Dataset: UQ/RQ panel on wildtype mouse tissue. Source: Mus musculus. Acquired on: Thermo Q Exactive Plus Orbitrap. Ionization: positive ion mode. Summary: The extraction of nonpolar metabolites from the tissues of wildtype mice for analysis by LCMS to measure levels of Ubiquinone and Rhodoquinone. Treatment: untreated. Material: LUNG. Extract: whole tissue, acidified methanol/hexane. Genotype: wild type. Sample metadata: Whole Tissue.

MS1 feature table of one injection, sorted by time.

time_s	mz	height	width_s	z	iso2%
499	821.589	2.4e4	4	-	-
499	800.575	2.3e4	3	-	-
499	903.605	2.2e4	2	-	-
499	661.451	2.1e4	1	-	-
499	965.710	2.1e4	1	-	-
499	809.537	2.0e4	1	-	-
500	679.473	3.6e4	4	-	-
500	704.516	2.1e4	2	-	-
500	753.497	3.6e4	2	1	-
500	673.491	3.1e4	13	-	-
500	950.663	3.1e4	5	-	-
500	833.417	2.5e4	6	-	-
500	688.391	2.4e4	3	-	-
500	957.711	2.4e4	7	-	-
500	810.548	2.3e4	17	-	-
500	995.688	2.2e4	1	-	-
500	828.611	2.2e4	2	-	-
500	705.510	2.0e4	1	-	-
500	785.573	3.4e4	1	-	-
500	877.598	2.2e4	2	-	-
500	666.455	2.1e4	1	-	-
501	621.437	4.5e4	1	-	-
501	760.573	2.7e4	2	-	-
501	797.545	2.4e4	6	-	-
501	672.535	2.2e4	4	-	-
501	730.551	2.0e4	21	-	-
501	639.335	4.3e4	1	-	-
501	679.465	3.7e4	6	-	-
501	947.744	2.8e4	2	-	-
501	916.709	2.5e4	1	-	-
501	963.741	2.2e4	1	-	-
501	658.513	2.1e4	2	-	-
501	965.705	2.1e4	2	-	-
501	872.737	2.9e4	2	-	-
501	750.514	2.0e4	2	-	-
502	951.683	4.9e4	1	-	-
502	677.476	3.1e4	2	-	-
502	901.723	2.7e4	1	-	-
502	644.493	2.7e4	5	-	-
502	993.661	2.5e4	2	-	-
502	675.489	2.4e4	2	1	-
502	814.641	3.1e4	2	-	-
502	995.682	2.1e4	2	-	-
502	941.725	5.2e4	1	-	-
502	649.434	4.9e4	7	1	-
502	799.569	4.0e4	1	-	-
502	743.419	3.6e4	2	-	-
502	993.677	3.3e4	7	-	-
502	902.689	3.1e4	7	-	-
502	968.668	2.4e4	2	-	-
502	862.634	2.4e4	9	-	-
502	849.599	2.3e4	4	-	-
502	658.504	2.3e4	7	-	-
502	671.473	2.2e4	2	-	-
502	851.566	2.2e4	3	-	-
502	807.527	2.0e4	2	-	-
503	758.445	2.0e4	3	-	-
503	647.473	3.9e4	8	-	-
503	793.551	3.2e4	9	-	-
503	753.488	2.6e4	6	-	-
503	833.565	2.5e4	4	-	-
503	877.574	2.2e4	2	-	-
503	751.499	2.2e4	3	-	-
503	723.489	2.1e4	1	-	-
503	621.424	5.5e4	3	-	-
503	967.659	3.8e4	1	-	-
503	683.360	3.3e4	2	-	-
503	872.749	3.0e4	3	-	-
503	950.671	2.5e4	1	-	-
503	705.500	2.2e4	7	-	-
503	645.450	2.1e4	2	-	-
503	818.593	2.0e4	2	-	-
503	681.494	2.6e4	2	-	-
503	788.597	2.4e4	5	-	-
503	830.645	2.2e4	4	-	-
503	952.698	3.5e4	3	-	-
503	903.621	2.3e4	1	-	-
504	621.434	5.4e4	1	-	-
504	941.727	5.3e4	5	1	109
504	619.429	4.8e4	7	-	-
504	889.661	4.7e4	16	-	-
504	731.542	4.7e4	4	-	-
504	967.647	4.6e4	3	1	-
504	799.575	4.4e4	7	-	-
504	693.460	4.3e4	17	-	-
504	813.621	4.0e4	10	-	-
504	949.666	3.9e4	4	-	-
504	845.624	3.9e4	5	-	-
504	945.729	3.9e4	9	1	-
504	773.556	3.7e4	6	-	-
504	635.414	3.7e4	4	-	-
504	900.754	3.4e4	2	-	-
504	817.592	3.3e4	10	-	-
504	916.698	3.2e4	10	-	-
504	827.602	3.0e4	5	-	-
504	864.628	3.0e4	1	-	-
504	671.459	2.6e4	2	-	-
504	954.730	2.5e4	4	-	-
504	948.723	2.4e4	1	-	-
504	809.543	2.2e4	4	-	-
504	777.572	2.2e4	6	-	-
504	796.645	2.2e4	3	-	-
504	957.702	2.2e4	2	-	-
504	970.739	2.1e4	3	-	-
504	977.694	2.1e4	5	-	-
504	767.499	2.1e4	1	-	-
504	951.672	5.4e4	1	-	-
504	928.717	4.6e4	13	-	-
504	924.748	4.5e4	4	-	-
504	639.336	4.5e4	3	1	-
504	861.635	4.0e4	5	-	-
504	787.591	3.9e4	119	1	-
504	714.447	3.8e4	8	1	-
504	839.657	3.7e4	5	-	-
504	707.471	3.4e4	3	-	-
504	969.715	3.3e4	2	-	-
504	843.679	3.2e4	10	-	-
504	815.639	2.7e4	21	-	-
504	629.606	2.7e4	5	-	-
504	721.488	2.6e4	7	-	-
504	961.716	2.5e4	15	1	-
504	751.491	2.4e4	1	-	-
504	971.745	2.2e4	5	1	-
504	787.440	2.2e4	6	-	-
504	801.465	2.1e4	25	-	-
504	786.605	2.1e4	2	-	-
504	666.641	2.1e4	9	-	-
504	848.626	2.0e4	15	-	-
504	777.580	2.0e4	1	-	-
504	862.606	2.2e4	1	-	-
504	963.736	2.6e4	3	-	-
504	993.661	2.6e4	2	-	-
504	973.743	2.4e4	6	-	-
504	995.677	2.4e4	4	-	-
504	853.588	2.3e4	1	-	-
504	930.701	2.6e4	6	-	-
504	707.467	2.5e4	1	-	-
505	688.517	2.5e4	2	-	-
505	786.593	2.1e4	4	-	-
505	821.593	2.5e4	2	-	-
505	957.714	2.1e4	1	-	-
506	793.562	2.3e4	1	-	-
506	796.515	3.0e4	1	-	-
506	785.568	2.4e4	1	-	-
506	633.450	2.4e4	5	-	-
506	901.683	2.4e4	1	-	-
506	751.501	2.3e4	6	-	-
506	731.530	3.7e4	2	-	-
506	839.666	3.0e4	2	-	-
506	842.693	3.0e4	3	-	-
506	959.709	2.6e4	4	-	-
506	830.639	2.4e4	3	-	-
506	787.443	2.3e4	1	-	-
506	755.559	2.2e4	8	-	-
506	672.517	2.0e4	3	-	-
507	949.670	3.7e4	1	-	-
507	760.580	3.0e4	20	-	-
507	721.490	2.5e4	3	-	-
507	673.489	2.1e4	2	-	-
507	924.784	4.0e4	2	-	-
507	925.726	5.4e4	3	-	-
507	793.556	2.7e4	3	-	-
507	675.502	2.3e4	11	-	-
507	688.525	2.2e4	3	-	-
507	969.729	2.2e4	1	1	70
507	833.560	2.1e4	3	-	-
508	923.630	3.4e4	2	-	-
508	829.619	2.6e4	2	-	-
508	796.536	2.7e4	4	-	-
508	847.623	2.0e4	2	-	-
508	841.684	5.5e4	10	-	-
508	899.741	5.3e4	2	-	-
508	929.704	4.4e4	18	-	-
508	949.674	4.3e4	2	-	-
508	814.652	4.1e4	3	-	-
508	679.467	4.0e4	10	-	-
508	714.448	4.0e4	40	-	-
508	773.557	4.0e4	27	-	-
508	840.680	3.6e4	26	-	-
508	802.604	3.6e4	27	-	-
508	902.691	3.6e4	3	-	-
508	843.681	3.6e4	2	1	-
508	635.414	3.5e4	11	1	-
508	901.696	3.4e4	3	-	-
508	757.570	3.3e4	12	-	-
508	993.666	3.2e4	2	-	-
508	839.660	3.2e4	1	-	-
508	803.608	3.2e4	28	-	-
508	753.498	3.1e4	3	1	-
508	785.587	3.1e4	1	-	-
508	766.523	3.1e4	19	-	-
508	965.706	3.1e4	3	-	-
508	959.721	3.0e4	3	-	-
508	600.612	2.8e4	18	-	-
508	971.753	2.7e4	3	-	-
508	995.680	2.6e4	14	-	-
508	833.437	2.5e4	9	-	-
508	761.580	2.4e4	6	-	-
508	853.585	2.4e4	1	-	-
508	821.589	2.3e4	5	-	-
508	787.442	2.3e4	5	-	-
508	797.549	2.2e4	2	-	-
508	771.604	2.2e4	6	-	-
508	658.512	2.2e4	7	-	-
508	797.624	2.2e4	2	-	-
508	819.467	2.2e4	10	-	-
508	823.573	2.1e4	1	-	-
508	627.397	2.1e4	2	-	-
508	805.563	2.1e4	1	-	-
508	634.642	2.1e4	13	1	-
508	859.554	2.0e4	4	-	-
508	799.574	4.7e4	12	1	-
508	837.574	3.8e4	14	-	-
508	963.713	2.8e4	1	1	-
508	809.547	2.4e4	4	-	-
508	769.614	2.3e4	1	-	-
508	877.578	2.3e4	3	-	-
508	973.719	2.1e4	4	-	-
508	672.536	2.1e4	5	-	-
509	924.778	4.9e4	2	-	-
509	704.512	2.0e4	5	-	-
509	644.506	2.4e4	2	-	-
509	800.587	2.1e4	2	-	-
509	639.351	3.6e4	2	-	-
509	753.484	3.0e4	1	-	-
509	833.571	2.4e4	6	-	-
509	930.713	2.2e4	3	-	-
509	673.487	2.1e4	3	1	-
510	839.652	2.7e4	1	-	-
510	701.397	3.6e4	2	-	-
510	811.576	2.3e4	2	-	-
510	899.748	5.0e4	1	-	-
510	967.651	4.7e4	7	-	-
510	743.418	3.5e4	5	-	-
510	901.680	3.4e4	2	-	-
510	950.665	3.0e4	7	-	-
510	833.417	2.7e4	7	-	-
510	638.607	2.6e4	5	1	-
510	977.698	2.3e4	7	-	-
510	810.544	2.2e4	4	-	-
510	645.452	2.1e4	1	-	-
510	694.475	2.1e4	7	-	-
510	666.450	2.1e4	8	-	-
510	755.549	2.1e4	2	-	-
510	671.457	2.0e4	2	-	-
510	862.614	2.0e4	1	-	-
510	926.705	3.6e4	2	-	-
511	839.670	2.6e4	1	-	-
511	737.555	2.0e4	1	-	-
511	701.405	3.5e4	2	-	-
511	818.475	3.9e4	1	-	-
511	929.706	3.5e4	2	-	-
511	723.480	2.0e4	1	-	-
511	932.688	3.1e4	3	-	-
511	640.586	2.5e4	15	-	-
511	902.684	2.5e4	1	-	-
511	968.649	2.3e4	2	-	-
511	786.596	2.1e4	1	-	-
511	930.727	2.4e4	3	-	-
511	633.451	2.2e4	2	-	-
511	750.514	2.0e4	2	-	-
511	841.686	5.0e4	7	1	-
511	621.435	5.0e4	1	-	-
511	923.628	3.9e4	3	-	-
511	814.649	3.9e4	13	-	-
511	796.512	2.9e4	1	-	-
511	753.493	2.9e4	3	-	-
511	859.673	2.6e4	3	-	-
511	648.459	2.4e4	2	-	-
512	621.425	4.7e4	3	-	-
512	993.674	3.0e4	6	-	-
512	888.744	2.3e4	3	-	-
512	971.742	2.1e4	1	-	-
512	743.432	2.9e4	1	-	-
512	737.555	2.2e4	2	-	-
512	681.501	2.2e4	4	-	-
512	644.493	2.8e4	12	-	-
512	968.662	2.3e4	1	-	-
512	877.573	2.2e4	4	-	-
512	899.737	4.6e4	2	-	-
512	947.740	2.9e4	2	-	-
512	797.545	2.4e4	5	1	-
512	672.538	2.2e4	1	-	-
512	622.428	2.0e4	1	-	-
513	602.595	2.0e4	8	-	-
513	609.356	2.1e4	7	-	-
513	658.515	2.1e4	2	-	-
513	928.708	3.7e4	1	-	-
513	673.499	2.5e4	2	-	-
513	901.698	2.8e4	1	-	-
513	930.704	2.2e4	3	-	-
513	851.571	2.2e4	5	-	-
514	629.607	2.7e4	8	-	-
514	758.585	2.9e4	59	-	-
514	671.464	2.7e4	4	-	-
514	621.419	5.1e4	5	-	-
514	639.336	4.6e4	2	-	-
514	619.429	4.6e4	20	-	-
514	949.667	4.2e4	6	-	-
514	837.574	3.9e4	7	-	-
514	647.461	3.8e4	1	-	-
514	759.579	3.4e4	47	-	-
514	923.632	3.4e4	3	-	-
514	743.432	3.3e4	2	-	-
514	859.679	3.1e4	2	-	-
514	788.594	2.8e4	8	-	-
514	977.702	2.3e4	6	-	-
514	723.473	2.3e4	3	-	-
514	796.647	2.2e4	12	-	-
514	606.410	2.2e4	4	-	-
514	929.696	5.5e4	6	-	-
514	889.657	5.0e4	2	-	-
514	924.781	4.8e4	6	-	-
514	861.638	4.5e4	5	1	-
514	928.715	4.4e4	3	-	-
514	953.719	4.4e4	23	-	-
514	945.728	4.3e4	28	-	-
514	731.542	4.0e4	11	-	-
514	902.688	3.8e4	3	-	-
514	679.456	3.8e4	2	-	-
514	932.684	3.8e4	22	-	-
514	793.548	3.6e4	3	-	-
514	856.652	3.6e4	14	-	-
514	842.688	3.6e4	2	-	-
514	901.691	3.6e4	2	-	-
514	968.650	3.5e4	4	-	-
514	839.660	3.5e4	3	-	-
514	785.579	3.5e4	13	-	-
514	843.679	3.5e4	9	-	-
514	707.473	3.4e4	15	-	-
514	971.750	3.1e4	2	1	-
514	673.488	3.0e4	7	-	-
514	846.624	2.9e4	15	-	-
514	800.583	2.9e4	1	-	-
514	851.585	2.9e4	1	1	73
514	916.696	2.9e4	2	-	-
514	961.717	2.8e4	5	-	-
514	638.608	2.6e4	24	-	-
514	888.742	2.6e4	2	-	-
514	721.489	2.6e4	8	-	-
514	644.371	2.6e4	5	-	-
514	957.712	2.5e4	4	1	108
514	623.376	2.5e4	5	-	-
514	830.645	2.5e4	2	-	-
514	612.356	2.4e4	14	-	-
514	809.543	2.4e4	2	-	-
514	601.515	2.3e4	34	-	-
514	618.620	2.3e4	10	-	-
514	815.537	2.2e4	3	-	-
514	751.491	2.2e4	1	-	-
514	703.508	2.0e4	6	-	-
514	859.673	2.9e4	6	-	-
514	900.684	2.3e4	5	-	-
514	648.469	2.0e4	4	-	-
515	658.505	2.1e4	1	-	-
515	755.550	2.1e4	3	-	-
515	941.718	5.5e4	2	-	-
515	899.745	4.8e4	1	-	-
515	693.459	4.1e4	14	-	-
515	639.351	4.0e4	9	-	-
515	840.681	3.8e4	16	-	-
515	827.602	2.5e4	1	-	-
515	749.530	2.4e4	12	-	-
515	797.530	2.3e4	2	-	-
515	812.642	2.2e4	1	-	-
515	811.574	2.2e4	1	-	-
515	622.416	2.1e4	5	-	-
515	818.451	5.5e4	13	-	-
515	949.680	3.8e4	1	-	-
515	916.693	3.0e4	5	-	-
515	839.650	3.0e4	7	-	-
515	810.543	2.3e4	3	-	-
515	971.732	2.1e4	4	-	-
516	889.659	4.2e4	11	-	-
516	701.409	3.6e4	2	-	-
516	803.608	3.0e4	10	-	-
516	645.452	2.2e4	3	-	-
516	849.602	2.1e4	1	-	-
516	733.554	2.0e4	3	-	-
516	963.714	2.0e4	2	1	-
516	757.450	5.1e4	44	1	-
516	855.644	4.3e4	17	-	-
516	880.598	4.2e4	64	-	-
516	926.710	4.2e4	6	-	-
516	743.431	3.9e4	2	1	-
516	683.379	3.6e4	15	1	-
516	635.414	3.4e4	3	-	-
516	847.630	3.2e4	17	-	-
516	902.684	3.1e4	4	-	-
516	946.728	3.1e4	21	-	-
516	829.626	3.0e4	11	1	-
516	993.670	2.7e4	4	-	-
516	672.535	2.6e4	8	-	-
516	675.498	2.4e4	4	-	-
516	688.398	2.3e4	16	-	-
516	954.718	2.3e4	3	-	-
516	787.439	2.3e4	2	-	-
516	888.745	2.3e4	2	-	-
516	930.706	2.3e4	3	-	-
516	800.572	2.1e4	6	-	-
